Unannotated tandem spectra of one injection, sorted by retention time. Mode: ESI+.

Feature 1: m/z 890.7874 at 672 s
mz,intensity
617.5529,17
605.5527,7
603.5284,100
597.7277,8
591.5246,52
589.5267,21
585.9683,7
576.4988,9
575.5464,12
575.4873,8
549.4987,8
362.3064,18
300.9301,8
219.8887,10

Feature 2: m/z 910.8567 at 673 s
mz,intensity
899.0746,6
647.9062,6
627.5310,12
599.1706,7
579.5045,5
578.4581,5
526.3446,8
497.7439,4
495.4408,10
466.2179,6
331.8724,6
299.2583,7
59.0603,100
51.0175,5

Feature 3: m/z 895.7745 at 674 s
mz,intensity
895.7620,100
843.8091,5
808.6562,3
624.4548,4
605.5389,8
465.1869,6
451.3609,7
433.9449,4
326.8650,4
259.2202,4
254.7772,6
198.0322,4
167.1475,11
60.0817,11

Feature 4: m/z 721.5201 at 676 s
mz,intensity
612.3569,6
460.2645,3
397.2733,17
59.0604,100

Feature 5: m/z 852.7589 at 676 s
mz,intensity
580.5291,9
579.6696,5
579.5327,100
552.5067,5
551.4994,43
239.2446,4
190.0474,4
153.1371,7
109.0989,3

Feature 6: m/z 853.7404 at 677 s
mz,intensity
669.7748,4
593.5680,6
580.7388,5
580.6881,7
580.5372,100
579.5388,79
578.5237,7
552.5089,32
551.4973,19
547.0687,5
295.1861,5
265.2479,5
83.0849,8
43.0527,6

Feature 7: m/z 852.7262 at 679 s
mz,intensity
709.4990,6
687.4612,6
586.3566,9
580.5336,7
579.5343,100
577.5073,22
565.5152,8
551.6549,6
551.5012,74
520.8102,9
313.2528,14
243.0184,9
187.0410,15
45.0440,7

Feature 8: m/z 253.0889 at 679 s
mz,intensity
235.9977,5
220.2567,5
188.0257,5
149.1344,13
149.0113,5
117.0446,7
117.0119,10
116.9664,80
59.0617,100

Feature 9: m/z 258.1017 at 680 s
mz,intensity
258.0981,97
240.0852,16
211.0180,4
208.1242,4
186.1243,4
186.0527,23
170.0373,7
119.0808,12
108.0938,4
106.0666,100
105.1335,3
95.9838,3
93.0556,10
55.0547,4

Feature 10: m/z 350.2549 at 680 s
mz,intensity
258.1202,24
171.1147,76
143.0894,40
117.0819,17
117.0561,67
115.0921,87
115.0518,69
89.0570,63
87.0894,16
87.0628,100
69.9627,19
69.0446,32
61.0090,17
45.0358,26

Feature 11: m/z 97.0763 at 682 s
mz,intensity
97.0781,100
81.0419,35
73.8922,9
60.9193,8
56.0496,79
42.0313,22

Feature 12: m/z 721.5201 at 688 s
mz,intensity
657.8381,4
641.8110,4
397.2733,43
274.7698,3
60.0812,6
59.0613,100
42.0329,5

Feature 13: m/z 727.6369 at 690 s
mz,intensity
727.6386,100
686.4672,8
686.4207,6
580.5002,3
576.3435,9
425.0911,4
361.2940,27
359.2815,6
212.1043,3
163.2113,3
163.1419,17
154.0947,3
109.0982,4
42.9250,7

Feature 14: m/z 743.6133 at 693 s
mz,intensity
652.3754,60
598.1776,21
580.9033,21
572.4394,67
490.9600,31
428.2192,20
293.1792,21
275.3328,21
192.8024,28
191.1763,100
171.9810,21
167.8086,53
159.1853,21
123.9220,21

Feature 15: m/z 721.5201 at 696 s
mz,intensity
599.5043,4
551.3290,4
397.2661,20
239.1418,3
59.0617,100

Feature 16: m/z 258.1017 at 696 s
mz,intensity
258.0982,100
255.1029,4
240.1367,5
240.0843,49
186.0571,11
146.9923,22
133.0132,16
126.8840,3
106.1204,6
106.0656,99
93.0577,33
69.0671,6
58.0141,3
45.0358,7

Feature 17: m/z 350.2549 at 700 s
mz,intensity
259.9514,8
228.2186,8
228.1453,11
178.9462,8
177.2005,31
171.1126,29
152.0956,16
118.0833,21
117.0942,11
115.0923,100
114.8921,8
87.0615,88
86.0565,12
59.0704,20

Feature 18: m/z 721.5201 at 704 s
mz,intensity
684.8858,3
663.4498,5
397.2705,19
151.8531,4
137.8833,5
60.0658,5
59.0601,100

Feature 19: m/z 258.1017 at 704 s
mz,intensity
258.1008,62
240.0822,8
192.8479,3
186.1217,4
186.0633,18
169.0407,8
151.1307,7
148.0507,26
133.0119,20
106.0641,100
93.1089,5
93.0575,53
83.9391,3

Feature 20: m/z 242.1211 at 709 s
mz,intensity
242.1176,39
214.0842,9
182.0612,7
178.0694,14
168.0424,6
150.0309,15
136.0851,6
135.0435,11
134.0711,5
134.0513,5
128.1413,7
106.1316,6
106.0658,100
93.0535,9

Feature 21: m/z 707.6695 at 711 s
mz,intensity
657.5937,79
639.6020,22
495.5393,17
431.3917,20
419.3868,100
369.3403,54
313.2823,43
293.2478,34
275.2598,23
179.1714,23
171.1394,23
149.1235,18
93.0659,29
81.0708,84

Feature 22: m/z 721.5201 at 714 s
mz,intensity
612.5850,4
560.1031,4
558.1384,3
551.3328,8
444.3781,4
442.7246,8
404.7775,3
400.2945,3
397.2731,33
281.3059,5
273.2561,5
270.2190,4
59.0892,8
59.0610,100

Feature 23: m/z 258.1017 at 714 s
mz,intensity
242.0629,19
240.0893,50
224.0533,19
222.0906,6
220.0507,6
186.0526,18
133.0109,34
112.0745,32
106.0637,100
97.0102,6
93.0532,38
70.9082,5
65.0211,5
49.0772,5

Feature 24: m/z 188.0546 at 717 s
mz,intensity
188.0524,34
170.0400,10
152.0280,18
147.0518,11
123.1125,4
108.0861,15
106.0682,29
93.0562,100
80.9830,4
67.0559,3
67.0382,9
66.0492,5
55.0629,6

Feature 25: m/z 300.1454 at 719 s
mz,intensity
300.1437,100
282.1309,13
236.0909,8
228.1052,11
180.0814,6
180.0361,12
121.0044,10
107.0810,8
106.1156,4
106.0659,86
99.0488,9
93.0578,5
81.0705,13
80.9468,8

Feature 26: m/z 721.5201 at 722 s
mz,intensity
551.3254,11
397.2759,10
277.2173,5
59.0610,100

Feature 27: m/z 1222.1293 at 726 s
mz,intensity
1067.1888,21
927.8198,51
690.9095,32
672.0505,26
644.5366,54
610.5621,100
608.5449,35
414.2994,32
395.8495,21
316.2531,20
308.1202,20
281.2316,34
204.1689,31
177.1594,28

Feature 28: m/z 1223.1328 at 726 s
mz,intensity
892.7742,24
655.2872,17
613.5814,28
612.5731,78
611.5682,80
610.5498,94
603.9448,23
594.5623,15
579.5898,18
578.5872,100
301.2654,23
283.2711,17
281.2313,42
97.0959,18

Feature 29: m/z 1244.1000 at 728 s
mz,intensity
1190.1652,9
1081.9103,10
977.7422,19
966.7335,11
951.8480,12
829.6639,11
828.7016,100
827.6786,26
815.7217,11
578.5796,9
431.3553,16
429.3599,10
275.1843,16
163.1531,8

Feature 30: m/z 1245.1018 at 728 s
mz,intensity
978.7993,17
944.5119,15
852.6882,17
829.7142,96
828.6856,100
813.6452,17
812.6807,18
431.3542,24
299.1295,16
293.0989,30
282.2798,39
261.2220,15
165.0851,21
59.0596,19

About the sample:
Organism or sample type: Mus musculus
Run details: method: Q-TOF positive mode, MS/MS, CSH column
Data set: Metabolomics Workbench ST000321 - GNPS - Effects of LGG on current drinkers gut metabolism
